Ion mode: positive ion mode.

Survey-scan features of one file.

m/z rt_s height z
159.969 389 1.1e1 -
139.991 389 1.1e1 -
128.952 390 6.0e1 -
241.885 391 1.6e1 -
182.987 391 1.2e1 -
303.883 391 9.1e0 -
130.002 391 8.1e0 -
110.021 393 2.2e1 -
115.965 394 2.1e1 -
112.962 394 2.0e1 -
117.938 395 1.1e1 -
140.965 395 8.1e0 -
111.982 396 3.4e1 -
158.006 397 1.6e1 -
131.974 397 7.1e0 -
114.967 397 1.3e1 -
159.961 398 1.0e1 -
201.006 399 9.7e0 -
100.508 401 1.8e1 -
102.093 401 1.2e1 -
158.002 402 2.1e1 -
130.006 402 1.1e1 -
169.975 404 1.5e1 -
102.015 404 1.0e1 -
143.956 405 1.6e1 -
100.506 405 1.4e1 -
110.017 406 2.6e1 -
111.985 406 2.5e1 -
102.090 406 1.5e1 -
142.957 406 7.3e0 -
112.967 406 1.3e1 -
186.959 407 4.6e1 -
154.992 407 2.3e1 -
114.971 407 1.7e1 -
186.955 407 5.2e1 -
145.932 407 2.1e1 -
201.007 408 9.8e0 -
159.964 408 1.4e1 -
100.509 409 2.3e1 -
137.987 409 1.4e1 -
111.980 410 2.3e1 -
113.015 411 9.1e0 -
115.963 411 2.1e1 -
140.994 411 8.1e0 -
139.984 413 1.6e1 -
117.935 413 1.0e1 -
169.981 415 1.7e1 -
208.934 415 8.1e0 -
258.887 415 1.4e1 -
154.989 416 2.1e1 -
112.015 418 3.9e1 -
182.985 419 1.6e1 -
201.006 420 8.1e0 -
171.991 420 2.0e1 -
114.968 421 1.4e1 -
497.139 421 3.1e1 -
139.981 422 1.5e1 -
111.981 423 2.3e1 -
117.955 423 1.3e1 -
158.002 423 1.7e1 -
332.082 424 5.0e1 -
258.901 424 9.1e0 -
303.881 424 7.9e0 -
145.925 425 9.4e0 -
332.087 425 4.8e1 -
110.020 425 2.1e1 -
142.963 425 8.1e0 -
154.990 426 2.0e1 -
102.092 426 1.3e1 -
235.168 426 2.0e1 -
149.130 427 3.5e1 -
115.962 427 2.0e1 -
139.985 427 1.3e1 -
621.437 427 8.1e0 -
383.152 427 5.5e1 -
213.149 427 1.8e1 -
196.141 428 1.4e1 -
365.138 429 4.4e1 -
167.140 429 1.1e1 -
361.275 429 7.9e0 -
528.157 429 2.6e1 -
145.931 429 1.3e1 -
557.164 429 8.8e0 -
387.138 430 1.8e1 -
114.973 430 1.1e1 -
137.980 430 1.0e1 -
497.137 430 2.2e1 -
360.277 431 3.3e1 -
133.098 431 1.9e1 -
352.228 431 3.4e1 -
133.103 431 1.7e1 -
171.102 431 8.1e0 -
141.956 432 4.5e1 -
713.372 432 3.0e1 1
383.148 432 4.6e1 -
149.133 432 4.2e1 -
385.153 432 3.6e1 -
387.150 432 1.4e1 -
159.120 433 2.6e1 -
177.125 433 1.9e1 -
709.365 433 9.1e0 -
110.018 433 2.5e1 -
331.073 433 1.4e1 -
112.016 434 3.7e1 -
497.146 434 2.5e1 -
169.979 435 1.8e1 -
498.142 435 1.0e1 -
115.963 436 2.1e1 -
158.003 436 2.0e1 -
241.886 436 1.5e1 -
241.891 437 1.4e1 -
184.979 437 1.1e1 -
186.958 438 4.8e1 -
111.981 438 2.6e1 -
100.507 438 2.1e1 -
137.985 439 1.5e1 -
110.016 440 2.4e1 -
303.871 440 9.1e0 -
145.931 440 1.7e1 -
527.154 441 5.8e1 -
143.954 441 1.0e1 -
201.009 441 1.0e1 -
139.980 442 1.5e1 -
102.091 442 1.7e1 -
185.984 443 8.0e0 -
110.019 443 2.4e1 -
100.511 443 1.7e1 -
114.968 444 1.3e1 -
169.976 445 1.9e1 -
114.961 445 1.1e1 -
226.179 445 9.1e0 -
158.002 447 1.8e1 -
147.113 448 1.1e1 -
111.980 448 2.3e1 -
139.989 449 1.3e1 -
133.101 451 2.0e1 -
143.958 451 1.3e1 -
149.133 452 5.4e1 1
159.116 452 2.7e1 -
278.215 452 2.6e1 -
367.153 452 2.3e1 -
154.994 452 1.9e1 -
171.095 452 1.1e1 -
112.517 452 1.1e1 -
182.984 453 1.6e1 -
112.015 454 4.2e1 -
110.015 454 2.4e1 -
114.971 454 9.1e0 -
140.995 454 8.1e0 -
253.073 454 9.1e0 -
156.967 455 1.2e1 -
267.069 456 2.3e1 -
308.087 456 1.4e1 -
111.986 456 1.8e1 -
112.953 456 1.2e1 -
348.273 456 1.1e1 -
141.957 457 6.1e1 -
130.007 457 9.1e0 -
111.515 457 9.1e0 -
599.314 457 5.0e1 -
139.989 457 1.6e1 -
480.220 457 9.5e0 -
266.061 458 5.9e1 -
273.072 458 1.0e1 -
279.090 458 4.8e1 -
197.153 458 4.1e1 -
133.101 458 2.6e1 -
135.116 458 2.4e1 -
386.171 458 1.8e1 -
596.313 458 1.3e1 -
100.509 459 1.6e1 -
268.067 459 1.2e1 -
376.305 459 3.0e1 -
718.387 459 2.0e1 -
683.470 459 1.0e1 -
385.165 460 6.1e1 -
296.232 460 5.1e1 -
717.413 460 3.5e1 -
119.085 460 1.3e1 -
112.519 460 9.1e0 -
159.960 461 1.2e1 -
184.981 461 1.1e1 -
139.026 462 9.1e0 -
117.934 462 8.1e0 -
169.976 462 1.6e1 -
111.517 462 1.4e1 -
137.136 462 1.0e1 -
139.987 463 1.5e1 -
271.084 464 3.1e1 -
114.967 464 1.2e1 -
279.093 464 6.0e1 -
197.150 465 4.6e1 -
111.983 465 2.0e1 -
100.506 465 1.9e1 -
112.961 465 1.8e1 -
238.064 466 6.1e1 -
269.087 466 5.0e1 -
149.953 466 9.1e0 -
141.956 467 4.9e1 -
158.002 467 1.5e1 -
140.991 467 1.4e1 -
171.992 467 1.3e1 -
159.975 467 1.2e1 -
169.976 467 1.6e1 -
241.883 467 1.6e1 -
130.013 469 1.0e1 -
186.958 470 4.4e1 -
156.972 470 1.7e1 -
549.308 471 5.9e1 -
102.091 471 1.5e1 -
115.967 472 2.1e1 -
549.297 472 5.5e1 -
159.964 472 1.8e1 -
113.016 473 8.1e0 -
199.983 474 1.1e1 -
140.986 474 8.8e0 -
111.985 475 2.7e1 -
145.929 475 1.4e1 -
128.952 476 5.9e1 -
171.993 477 1.7e1 -
184.982 477 1.1e1 -
186.957 478 5.0e1 1
112.013 479 4.2e1 -
156.964 479 1.3e1 -
550.300 480 1.6e1 -
567.305 481 2.4e1 -
143.961 481 1.4e1 -
140.967 482 8.1e0 -
112.513 482 8.1e0 -
159.962 482 1.3e1 -
128.949 483 4.9e1 -
169.982 483 1.7e1 -
241.885 483 1.6e1 -
607.304 483 8.1e0 -
139.989 483 1.7e1 -
241.880 483 1.6e1 -
112.958 484 2.0e1 -
236.939 484 8.1e0 -
184.986 485 1.9e1 -
258.895 485 1.1e1 -
140.990 485 9.8e0 -
111.520 485 1.4e1 -
131.972 485 8.1e0 -
114.968 486 1.3e1 -
143.957 486 1.5e1 -
130.010 487 1.1e1 -
201.007 487 1.2e1 -
156.970 488 2.2e1 -
102.089 488 1.4e1 -
157.998 488 1.2e1 -
137.988 488 8.1e0 -
182.982 489 1.7e1 -
117.951 489 1.4e1 -
142.960 489 7.2e0 -
115.964 490 2.5e1 -
111.984 490 2.1e1 -
112.516 491 8.1e0 -
143.958 492 1.4e1 -
130.004 492 9.5e0 -
113.012 492 8.1e0 -
128.951 493 6.1e1 -
171.995 494 1.4e1 -
110.017 494 3.5e1 -
100.507 495 2.2e1 -
102.090 496 1.7e1 -
111.518 496 1.6e1 -
117.938 496 1.0e1 -
143.958 497 1.3e1 -
228.194 497 2.0e1 -
130.010 497 1.0e1 -
112.519 497 1.0e1 -
139.986 498 2.4e1 -
241.879 498 2.1e1 -
117.932 499 8.1e0 -
111.980 500 2.2e1 -
258.885 501 1.3e1 -
140.957 501 7.2e0 -
137.985 502 1.5e1 -
145.930 502 1.3e1 -
184.986 502 1.5e1 -
143.957 502 1.4e1 -
182.986 503 1.8e1 -
126.964 504 7.1e0 -
111.985 504 2.5e1 -
154.993 504 2.3e1 -
100.009 504 9.1e0 -
159.967 505 1.4e1 -
114.970 507 1.3e1 -
144.985 507 9.1e0 -
165.993 507 7.3e0 -
186.955 507 5.1e1 -
111.979 508 2.2e1 -
158.001 509 2.7e1 -
184.980 510 1.1e1 -
153.980 510 7.5e0 -
117.956 511 1.0e1 -
128.952 511 5.6e1 -
102.014 512 7.5e0 -
111.982 512 2.6e1 -
113.017 513 1.0e1 -
154.987 514 2.3e1 -
140.958 514 8.3e0 -
138.979 515 7.1e0 -
111.516 517 1.6e1 -
186.956 518 5.0e1 -
201.004 519 1.3e1 -
112.516 519 1.1e1 -
126.958 520 8.1e0 -
154.988 522 3.1e1 -
159.966 523 1.5e1 -
100.014 523 1.0e1 -
115.962 524 2.4e1 -
128.953 525 4.6e1 -
111.520 525 1.8e1 -
158.002 527 2.0e1 -
126.960 527 1.2e1 -
110.017 528 3.6e1 -
111.985 528 2.3e1 -
275.193 528 7.7e0 -
139.989 528 2.7e1 -
154.995 528 2.5e1 -
186.958 530 4.9e1 -
100.508 531 2.9e1 -
159.969 532 1.6e1 -
156.966 532 1.4e1 -
143.961 532 2.0e1 -
303.875 532 1.3e1 -
126.956 532 9.1e0 -
111.986 533 1.6e1 -
184.982 535 1.6e1 -
113.013 535 1.0e1 -
139.989 535 2.5e1 -
169.981 535 1.6e1 -
102.088 535 9.1e0 -
258.894 537 1.3e1 -
101.071 537 1.0e1 -
409.159 538 4.2e1 -
111.982 538 2.8e1 -
404.208 538 2.2e1 -
112.964 538 1.8e1 -
114.974 539 1.6e1 -
267.119 539 2.4e1 -
241.885 539 1.9e1 -
169.972 539 1.3e1 -
105.071 540 3.5e1 -
117.960 540 1.1e1 -
186.955 540 4.6e1 -
128.950 541 5.3e1 -
182.984 541 2.1e1 -
171.986 541 1.7e1 -
112.517 541 1.0e1 -
258.886 541 8.1e0 -
404.211 542 2.3e1 -
169.980 542 1.4e1 -
113.013 542 9.1e0 -
154.994 543 2.7e1 -
159.966 543 1.5e1 -
114.966 543 1.0e1 -
102.088 544 1.5e1 -
488.250 544 8.8e0 -
171.996 545 9.1e0 -
128.953 546 5.7e1 -
184.985 547 1.2e1 -
486.104 548 1.4e1 -
157.999 549 1.5e1 -
111.521 549 1.5e1 -
112.517 549 1.3e1 -
110.020 550 3.4e1 -
144.985 550 1.0e1 -
410.169 550 1.6e1 -
121.065 551 3.0e1 -
389.193 551 1.5e1 -
115.967 552 2.8e1 -
419.226 552 2.3e1 -
389.183 552 1.6e1 -
112.963 552 1.6e1 -
137.990 552 8.1e0 -
111.981 553 2.4e1 -
140.994 553 1.2e1 -
105.070 553 4.9e1 -
404.208 553 3.1e1 -
409.161 554 5.0e1 -
474.244 554 3.9e1 1
489.100 554 8.1e0 -
143.958 554 1.9e1 -
102.091 554 1.9e1 -
281.108 554 1.5e1 -
488.262 554 1.0e1 -
366.048 555 9.1e0 -
156.971 555 1.3e1 -
159.960 557 1.0e1 -
126.964 557 7.1e0 -
110.017 558 3.3e1 -
184.979 558 1.5e1 -
117.933 558 8.1e0 -
111.519 558 1.8e1 -
110.018 559 4.1e1 -
100.509 559 2.9e1 -
182.983 559 2.6e1 -
139.985 560 2.2e1 -
